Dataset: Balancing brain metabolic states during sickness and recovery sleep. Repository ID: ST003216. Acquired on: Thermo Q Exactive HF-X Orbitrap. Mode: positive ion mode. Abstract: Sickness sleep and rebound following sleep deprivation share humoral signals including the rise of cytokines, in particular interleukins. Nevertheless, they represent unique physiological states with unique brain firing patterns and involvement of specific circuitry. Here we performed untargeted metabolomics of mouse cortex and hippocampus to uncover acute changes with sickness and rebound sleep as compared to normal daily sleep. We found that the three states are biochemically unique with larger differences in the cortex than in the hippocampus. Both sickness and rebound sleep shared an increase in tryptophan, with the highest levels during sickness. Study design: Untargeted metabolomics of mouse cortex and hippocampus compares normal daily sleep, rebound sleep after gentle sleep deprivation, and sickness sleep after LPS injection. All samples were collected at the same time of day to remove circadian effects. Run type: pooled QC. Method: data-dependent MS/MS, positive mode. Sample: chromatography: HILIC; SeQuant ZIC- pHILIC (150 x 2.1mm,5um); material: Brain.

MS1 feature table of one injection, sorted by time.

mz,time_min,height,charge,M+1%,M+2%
217.9976,13.99,7.0e6,-,-,-
132.1018,13.99,2.9e6,-,-,-
184.1238,13.99,9.3e5,-,-,-
138.1053,13.99,5.6e5,-,-,-
212.1194,13.99,3.4e5,-,-,-
152.1280,14.01,6.4e6,-,-,-
198.9530,14.02,3.6e6,-,-,-
212.0889,14.02,4.0e5,-,-,-
86.0599,14.04,1.4e6,-,-,-
212.1009,14.05,3.8e5,-,-,-
352.9471,14.05,3.8e5,-,-,-
136.0617,14.07,2.4e6,-,-,-
171.1126,14.08,2.4e6,-,-,-
726.8299,14.08,5.2e5,1,25,28
194.0843,14.12,4.1e6,-,-,-
352.9217,14.14,4.5e5,-,-,-
152.1280,14.17,6.6e6,-,-,-
124.0967,14.17,2.6e6,-,-,-
130.0497,14.18,2.8e6,-,-,-
176.9520,14.18,8.1e5,-,-,-
198.9530,14.20,3.6e6,-,-,-
122.0810,14.20,2.9e6,-,-,-
104.0704,14.21,5.3e6,-,-,-
394.8908,14.21,7.6e5,-,-,-
149.0232,14.24,7.9e6,-,-,-
124.0967,14.25,2.0e6,-,-,-
98.9840,14.27,1.4e6,-,-,-
212.0890,14.28,3.8e5,-,-,-
104.0705,14.31,6.4e6,-,-,-
114.0661,14.31,5.8e6,-,-,-
122.0811,14.31,3.2e6,-,-,-
124.0967,14.31,2.6e6,-,-,-
86.0599,14.31,1.7e6,1,4,-
176.9913,14.34,4.4e5,-,-,-
352.9466,14.34,3.7e5,-,-,-
104.0705,14.35,4.9e6,-,-,-
136.0617,14.38,2.6e6,-,-,-
124.0868,14.38,1.8e6,-,-,-
217.9976,14.44,6.3e6,1,3,-
72.0807,14.44,1.1e6,-,-,-
194.0008,14.47,6.4e5,-,-,-
104.0705,14.48,2.9e6,-,-,-
176.9901,14.48,7.1e5,-,-,-
144.9821,14.48,5.1e5,-,-,-
352.9241,14.53,3.9e5,-,-,-
113.1072,14.54,4.4e6,-,-,-
111.0916,14.54,3.3e6,-,-,-
212.0892,14.56,3.9e5,-,-,-
152.1280,14.58,6.4e6,-,-,-
176.9668,14.58,8.5e5,-,-,-
113.1072,14.60,5.7e6,-,-,-
212.0887,14.60,4.2e5,-,-,-
193.9923,14.60,3.5e5,-,-,-
118.0861,14.64,7.4e6,-,-,-
98.9841,14.66,1.3e6,-,-,-
130.0498,14.67,2.3e6,-,-,-
176.9649,14.67,4.4e5,-,-,-
352.9472,14.67,3.6e5,-,-,-
114.0661,14.69,5.1e6,-,-,-
104.0705,14.70,2.6e6,-,-,-
139.1229,14.73,5.6e6,-,-,-
552.8442,14.73,1.9e6,-,-,-
171.1127,14.74,2.3e6,-,-,-
176.9894,14.74,7.2e5,-,-,-
212.0902,14.74,3.6e5,-,-,-
212.1008,14.74,3.6e5,-,-,-
124.0868,14.76,1.5e6,-,-,-
87.0916,14.76,1.5e6,-,-,-
217.9976,14.77,6.4e6,-,-,-
132.1018,14.77,2.9e6,-,-,-
72.0807,14.77,2.4e6,-,-,-
139.1229,14.79,7.2e6,-,-,-
118.0861,14.79,7.1e6,-,-,-
111.0916,14.79,6.2e6,-,-,-
135.1015,14.82,6.9e6,-,-,-
117.0909,14.82,1.9e6,1,4,-
86.0599,14.82,1.2e6,-,-,-
153.1313,14.82,9.1e5,-,-,-
98.9841,14.85,1.3e6,-,-,-
104.0705,14.86,2.4e6,-,-,-
176.9904,14.86,7.3e5,-,-,-
74.0963,14.87,2.2e6,-,-,-
176.9667,14.87,8.1e5,-,-,-
70.0651,14.89,8.8e5,-,-,-
98.9841,14.90,1.3e6,-,-,-
176.9525,14.90,6.7e5,-,-,-
176.9882,14.90,4.1e5,-,-,-
139.1229,14.92,7.4e6,-,-,-
118.0861,14.92,6.4e6,-,-,-
139.1116,14.94,4.3e5,-,-,-
74.0963,14.97,2.6e6,-,-,-
72.0807,14.97,2.3e6,-,-,-
118.0862,14.99,6.8e6,-,-,-
217.9976,14.99,5.6e6,1,3,-
87.0916,14.99,1.9e6,-,-,-
194.0844,15.00,4.5e6,-,-,-
171.1127,15.00,2.3e6,-,-,-
124.0869,15.00,1.4e6,-,-,-
176.9511,15.00,5.6e5,-,-,-
212.0890,15.03,4.0e5,-,-,-
